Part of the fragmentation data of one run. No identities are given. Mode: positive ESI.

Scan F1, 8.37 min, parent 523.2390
++++ [>50%] | 104.1054,184.0706,523.2383
+++ [15-50%] | 60.0800,70.0641,86.0952,124.9981
++ [4-15%] | 55.0536,69.0689,83.0845,95.0840,98.9828,105.1087,109.0995,142.0245,185.0737,504.3380
+ [<4%] | 57.0693,67.0534,71.0718,81.0686,93.0682,119.0835,135.1138,155.0071,165.0885,277.7194,357.9509

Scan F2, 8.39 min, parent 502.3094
++++ [>50%] | 133.0992
+++ [15-50%] | 91.0529,149.0939,171.0990,189.1092
++ [4-15%] | 55.0536,57.0693,69.0689,79.0530,81.0687,85.0274,85.0635,105.0683,111.0788,127.0736,153.0888
+ [<4%] | 55.0173,57.0330,67.0532,69.0325,73.0273,83.0479,93.0685,107.0839,109.0630,147.0785,337.1957,485.2826

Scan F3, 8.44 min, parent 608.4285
++++ [>50%] | 608.4269
+++ [15-50%] | 165.0890,475.2077,485.2253,503.2395,531.2328,549.2408,591.2512
++ [4-15%] | 70.0642,86.0949,95.0839,166.0923,244.2578,405.2003,415.1870,421.2334,432.1877,445.1980,447.2171,461.1868,476.2118,477.2209,489.2198,515.2374,521.2455,548.2357,550.2499,559.2245

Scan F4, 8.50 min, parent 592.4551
++++ [>50%] | 592.4538
++ [4-15%] | 81.0686,95.0842,533.2454
+ [<4%] | 55.0536,59.0449,67.0532,72.0797,86.0952,151.0740,285.1160,293.2032,321.2365,344.1672,350.6520,405.6888,460.2140,488.2496

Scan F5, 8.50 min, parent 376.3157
++++ [>50%] | 121.0631
+++ [15-50%] | 138.0894,376.3156
++ [4-15%] | 57.0693,91.0528,93.0686,103.0530,335.1616
+ [<4%] | 62.0593,67.0532,70.9026,71.0845,81.0686,86.0952,95.0478

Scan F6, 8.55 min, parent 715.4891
++++ [>50%] | 86.0951
+++ [15-50%] | 116.0689,120.0790,263.1346,435.3512
++ [4-15%] | 69.0690,70.0642,74.0590
+ [<4%] | 57.0693,81.0688,233.1612,261.1559,322.2703,453.3605

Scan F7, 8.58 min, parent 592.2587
++++ [>50%] | 592.2587
+++ [15-50%] | 459.2104,533.2449
++ [4-15%] | 72.0798,95.0840,184.0706,321.2383,445.1951,460.2201,488.2477,519.2330,532.2344
+ [<4%] | 54.0116,70.0639

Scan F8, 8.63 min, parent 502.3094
++++ [>50%] | 133.0993
+++ [15-50%] | 91.0529,149.0940,171.0992,189.1094
++ [4-15%] | 55.0538,57.0693,69.0325,69.0689,79.0531,81.0687,85.0271,85.0635,93.0686,105.0684,109.0633,111.0789,127.0734,153.0887
+ [<4%] | 57.0329,67.0533,71.0482,83.0478,83.0842,125.0943,147.0785,337.1956,485.2821

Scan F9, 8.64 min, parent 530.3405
++++ [>50%] | 133.0993
+++ [15-50%] | 91.0529,149.0939,189.1094
++ [4-15%] | 57.0329,57.0693,69.0690,79.0531,81.0687,85.0635,111.0789,127.0734,153.0887,171.0991,337.1945,485.2836
+ [<4%] | 55.0536,67.0534,69.0324,73.0274,83.0843,85.0272,93.0684,105.0685,109.0634,129.0892,147.0785

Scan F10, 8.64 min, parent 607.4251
++++ [>50%] | 607.4243
++ [4-15%] | 67.0533,70.0642,81.0685,86.0952,105.0687,128.9532,165.0887,271.0130,447.2133,457.2484,526.0497,566.8652

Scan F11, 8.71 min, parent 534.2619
++++ [>50%] | 534.2611
+++ [15-50%] | 433.2380,461.2327
++ [4-15%] | 403.1914,418.2148,447.2132,519.2378
+ [<4%] | 81.0698,95.0854,98.9839,195.0026,389.1751,404.1980,405.2062,417.2052,419.2219,431.1790,432.1871,434.2446,435.2531,445.2038,446.2074,461.1666,461.2844,462.2379,475.2445,491.2420,507.2747

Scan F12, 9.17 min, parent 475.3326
++++ [>50%] | 258.1854
++ [4-15%] | 188.1072,214.1226,215.1303,228.1384,242.1549,243.1592
+ [<4%] | 174.0921,187.1001,202.1228,216.1382,229.1458,230.1539,258.1572,258.2133

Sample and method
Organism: Mus musculus
Instrument: Q Exactive
Study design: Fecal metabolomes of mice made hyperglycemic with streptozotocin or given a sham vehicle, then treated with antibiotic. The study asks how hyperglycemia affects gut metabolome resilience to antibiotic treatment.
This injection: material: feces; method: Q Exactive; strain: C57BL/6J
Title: Hyperglycemic Gut Antibiotic Resilience
Keywords: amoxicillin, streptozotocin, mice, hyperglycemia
